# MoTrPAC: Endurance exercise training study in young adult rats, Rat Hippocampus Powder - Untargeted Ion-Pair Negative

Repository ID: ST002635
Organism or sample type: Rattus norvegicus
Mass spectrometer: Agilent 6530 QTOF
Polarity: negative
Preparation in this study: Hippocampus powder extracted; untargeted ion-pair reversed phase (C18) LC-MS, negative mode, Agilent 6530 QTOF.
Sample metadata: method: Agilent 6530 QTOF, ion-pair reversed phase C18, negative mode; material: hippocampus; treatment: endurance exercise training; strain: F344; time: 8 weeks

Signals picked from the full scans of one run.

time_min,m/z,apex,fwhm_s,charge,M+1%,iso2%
1.08,397.005,4.1e3,5,-,-,-
1.08,788.938,3.5e3,7,-,-,-
1.08,690.955,3.5e3,6,-,-,-
1.08,1133.950,2.6e3,4,-,-,-
1.08,1068.914,2.6e3,5,-,-,-
1.08,365.056,2.4e3,4,-,-,-
1.10,1148.926,3.8e3,9,-,-,-
1.10,1160.932,2.1e3,8,-,-,-
1.10,886.926,1.7e3,6,-,-,-
1.10,1120.962,1.7e3,6,-,-,-
1.10,1098.452,1.7e3,8,-,-,-
1.11,354.966,4.4e3,7,-,-,-
1.11,1082.922,4.3e3,5,-,-,-
1.11,1195.939,4.2e3,7,-,-,-
1.11,1107.008,4.1e3,7,-,-,-
1.11,1146.886,4.1e3,5,-,-,-
1.11,1026.883,4.1e3,7,-,-,-
1.11,942.867,4.0e3,6,-,-,-
1.11,1131.420,4.0e3,5,2,127,-
1.11,1074.436,3.9e3,5,1,55,-
1.11,1009.027,3.8e3,7,-,-,-
1.11,962.974,3.8e3,7,-,-,-
1.11,983.938,3.7e3,7,1,66,-
1.11,934.944,3.5e3,6,-,-,-
1.11,1139.403,3.4e3,5,-,-,-
1.11,1038.850,3.4e3,6,-,-,-
1.11,998.915,3.4e3,5,-,-,-
1.11,1115.443,3.2e3,7,2,117,-
1.11,159.001,3.1e3,7,-,-,-
1.11,1155.441,2.9e3,6,-,-,-
1.11,766.012,2.9e3,6,-,-,-
1.11,1033.431,2.8e3,4,2,125,-
1.11,650.918,2.8e3,5,-,-,-
1.11,1096.905,2.6e3,7,-,-,-
1.11,1083.427,2.6e3,6,-,-,-
1.11,1048.968,2.5e3,9,1,86,-
1.11,1114.437,2.5e3,7,-,-,-
1.11,992.430,2.4e3,4,-,-,-
1.11,967.964,2.4e3,5,-,-,-
1.11,1109.888,2.2e3,7,1,77,-
1.11,1106.448,2.2e3,6,-,-,-
1.11,813.059,2.1e3,7,-,-,-
1.11,799.035,2.1e3,7,-,-,-
1.11,701.055,2.0e3,6,-,-,-
1.11,783.061,1.9e3,6,-,-,-
1.11,979.026,1.8e3,7,-,-,-
1.11,1058.456,1.8e3,7,-,-,-
1.11,487.035,1.8e3,7,-,-,-
1.11,568.050,1.8e3,6,-,-,-
1.11,227.115,1.7e3,6,-,-,-
1.13,1048.901,4.6e3,6,1,50,-
1.13,1031.932,4.3e3,6,-,-,-
1.13,1172.420,4.2e3,6,1,57,-
1.13,1180.410,4.2e3,4,-,-,-
1.13,1027.007,3.9e3,7,-,-,-
1.13,1015.955,3.8e3,7,1,94,52
1.13,1146.945,3.8e3,10,1,107,-
1.13,982.937,3.7e3,6,-,-,-
1.13,1122.428,3.6e3,7,1,96,64
1.13,1156.437,3.6e3,4,-,-,-
1.13,1107.449,3.4e3,6,2,136,-
1.13,1171.418,3.2e3,8,-,-,-
1.13,950.916,3.1e3,6,-,-,-
1.13,1163.431,3.1e3,9,1,113,82
1.13,520.985,3.1e3,6,-,-,-
1.13,1197.443,3.1e3,7,2,80,-
1.13,1130.418,2.9e3,6,-,-,-
1.13,1041.426,2.6e3,5,2,156,-
1.13,1139.455,2.6e3,7,-,-,-
1.13,1024.443,2.5e3,6,-,-,-
1.13,1189.446,2.4e3,6,-,-,-
1.13,486.037,2.2e3,7,-,-,-
1.13,846.882,2.2e3,5,-,-,-
1.13,999.973,1.8e3,5,-,-,-
1.13,1040.424,1.7e3,5,-,-,-
1.13,830.045,1.4e3,9,-,-,-
1.15,1097.950,2.9e3,10,-,-,-
1.16,1061.957,1.6e3,8,-,-,-
1.23,278.981,4.2e3,5,-,-,-
1.23,271.004,3.3e3,6,-,-,-
1.23,286.978,3.0e3,4,-,-,-
1.23,361.138,2.5e3,3,-,-,-
1.23,316.117,2.2e3,5,-,-,-
1.25,1103.296,4.6e3,4,-,-,-
1.25,667.229,2.8e3,4,-,-,-
1.25,765.226,2.7e3,4,-,-,-
1.25,669.093,2.4e3,6,-,-,-
1.25,723.184,1.9e3,3,-,-,-
1.25,537.006,1.6e3,5,-,-,-
1.26,1015.251,4.1e3,4,-,-,-
1.26,459.140,2.6e3,7,-,-,-
1.26,464.078,1.4e3,4,-,-,-
1.28,374.037,4.4e3,4,-,-,-
1.28,727.230,3.1e3,4,-,-,-
1.28,508.123,2.3e3,5,-,-,-
1.28,993.308,1.0e3,4,-,-,-
1.30,470.133,2.7e3,4,-,-,-
1.30,364.092,2.1e3,5,-,-,-
1.30,988.356,1.3e3,4,-,-,-
1.31,601.203,4.3e3,4,-,-,-
